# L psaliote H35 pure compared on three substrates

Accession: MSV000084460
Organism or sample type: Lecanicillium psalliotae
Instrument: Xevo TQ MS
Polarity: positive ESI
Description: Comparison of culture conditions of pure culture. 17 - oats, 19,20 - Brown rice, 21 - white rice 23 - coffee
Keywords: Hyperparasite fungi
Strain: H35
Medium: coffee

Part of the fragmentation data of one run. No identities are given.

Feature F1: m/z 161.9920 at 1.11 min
top: m/z 136.0774 144.0418
high: m/z 116.0449 148.0727
mid: m/z 103.0276 116.0557 144.0184 144.1455 146.0517 160.0749

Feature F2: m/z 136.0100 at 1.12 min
top: m/z 96.9619
high: m/z 108.0456
mid: m/z 93.0558 97.9711 98.9561 98.9665 119.0643 120.0321 128.9474
low: m/z 94.0667

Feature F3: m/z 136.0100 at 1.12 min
top: m/z 96.9616 108.0445
mid: m/z 55.9348 78.9497 98.9579 112.0362 119.0692 121.0233 128.9461 128.9558

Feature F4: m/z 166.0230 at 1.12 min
top: m/z 96.9608
high: m/z 108.0511 128.9472 128.9559 149.0186
mid: m/z 84.9320 129.0115 130.0148 149.9590 150.0589

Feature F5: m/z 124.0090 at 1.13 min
top: m/z 122.1244
high: m/z 56.0544 80.0345 101.0837 109.0586 111.9431

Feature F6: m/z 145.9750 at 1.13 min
top: m/z 130.0075
high: m/z 78.9974 86.0184
mid: m/z 60.9863 86.0958 88.9840 102.0102 106.9933 108.0470 131.0078

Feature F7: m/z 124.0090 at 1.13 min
top: m/z 82.0645
high: m/z 81.0562 96.0781 97.0259 97.0700 108.0445 109.0500 110.0577 122.0563

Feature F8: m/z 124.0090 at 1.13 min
top: m/z 80.0487 108.0438
high: m/z 97.0274 109.0527

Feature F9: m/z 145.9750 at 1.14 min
top: m/z 130.0085
high: m/z 78.9975 88.9814
mid: m/z 86.0057 86.0193 93.0343 102.0117 121.0270 131.0108 133.0509

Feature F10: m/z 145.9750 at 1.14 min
top: m/z 130.0075
high: m/z 78.9969 88.9795
mid: m/z 86.0196 102.0121 121.0315
low: m/z 79.9895 118.0793 122.0680 131.0075

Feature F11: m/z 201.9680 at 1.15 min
top: m/z 58.0830 86.9395 161.0488 170.0523 184.0225 185.0480
high: m/z 158.0433 171.0713 174.0294 187.0288

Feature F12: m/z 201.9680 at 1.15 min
top: m/z 142.9034 170.0386 187.0238
high: m/z 96.9614 97.9696 103.0012 156.0244 157.0339 186.0280 187.0651

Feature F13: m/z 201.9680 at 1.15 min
top: m/z 156.0240 185.0557 188.0474
high: m/z 121.0668 159.0349 162.9989 170.0389 174.0314 175.1171 184.0127

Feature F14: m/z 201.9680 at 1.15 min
top: m/z 143.0196 143.0424 156.0258 169.0484
high: m/z 104.9972 141.0478 164.0385 170.0658 187.0262 187.0640

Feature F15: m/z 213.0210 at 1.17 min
top: m/z 156.0222 174.0319
high: m/z 61.0237 131.9317 142.9012 145.0036 170.0353 172.0176 183.9288 197.9211

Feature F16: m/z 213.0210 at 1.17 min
top: m/z 128.0308 131.9397 131.9530 156.0229 174.0322
high: m/z 132.9613 157.1075 171.0234 171.0397 172.0203

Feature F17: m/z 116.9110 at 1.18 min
top: m/z 64.8877 72.9812 77.9312 91.0721 92.0365 102.0105 109.1300

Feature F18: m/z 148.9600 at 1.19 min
top: m/z 130.0068
high: m/z 88.9773
mid: m/z 78.9974 86.0175 121.0304 122.0674 132.0086 135.0336
low: m/z 97.0104 120.0239

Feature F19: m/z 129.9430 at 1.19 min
top: m/z 112.0387
high: m/z 103.0452 104.0486 111.0437
mid: m/z 83.9387 104.0550 105.0689 116.0501 128.0565

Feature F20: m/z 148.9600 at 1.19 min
top: m/z 130.0078
high: m/z 88.9810
mid: m/z 68.0089 78.9972 79.0979 86.0177 120.0442 121.0330 122.0624 123.0574

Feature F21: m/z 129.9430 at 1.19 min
top: m/z 128.0627

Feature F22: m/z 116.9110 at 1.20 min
top: m/z 60.9871
high: m/z 78.0336

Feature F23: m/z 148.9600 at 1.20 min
top: m/z 88.9808 130.0079
high: m/z 86.0176
mid: m/z 78.9975 91.0506 93.0374 110.0315 121.0302 122.0611
low: m/z 108.0488

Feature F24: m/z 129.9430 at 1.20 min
top: m/z 92.0471 115.0076 127.0592
high: m/z 101.0273 112.0394
mid: m/z 92.0564

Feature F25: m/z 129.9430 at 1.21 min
top: m/z 103.0651 104.0491 106.0661 113.9666 115.0537 116.0481
high: m/z 113.0379 117.0609 128.0446

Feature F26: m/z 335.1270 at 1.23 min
top: m/z 219.9700 303.2029 308.8925
high: m/z 98.9749 145.1039 197.0138 229.0080 255.0530 276.9627 294.0175

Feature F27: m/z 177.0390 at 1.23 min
top: m/z 106.9906 116.9765
high: m/z 78.9970 95.0892 158.0069
mid: m/z 96.9585 118.9593 127.9604 148.0693 166.1056

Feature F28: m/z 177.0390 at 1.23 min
top: m/z 116.9769
high: m/z 106.9938 158.0014
mid: m/z 72.9878 88.9807 106.9852 116.9692 117.0538 159.0303 171.9025

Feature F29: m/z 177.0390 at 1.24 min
top: m/z 106.9918 116.9778
high: m/z 102.0129 108.0478 130.0692 137.9653 158.0016 158.0659
mid: m/z 121.0992 162.0290

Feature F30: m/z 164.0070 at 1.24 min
top: m/z 94.1256 108.0493 136.0750
high: m/z 49.9821 54.8909 62.9369 94.9660 138.0507 142.9799 146.0563
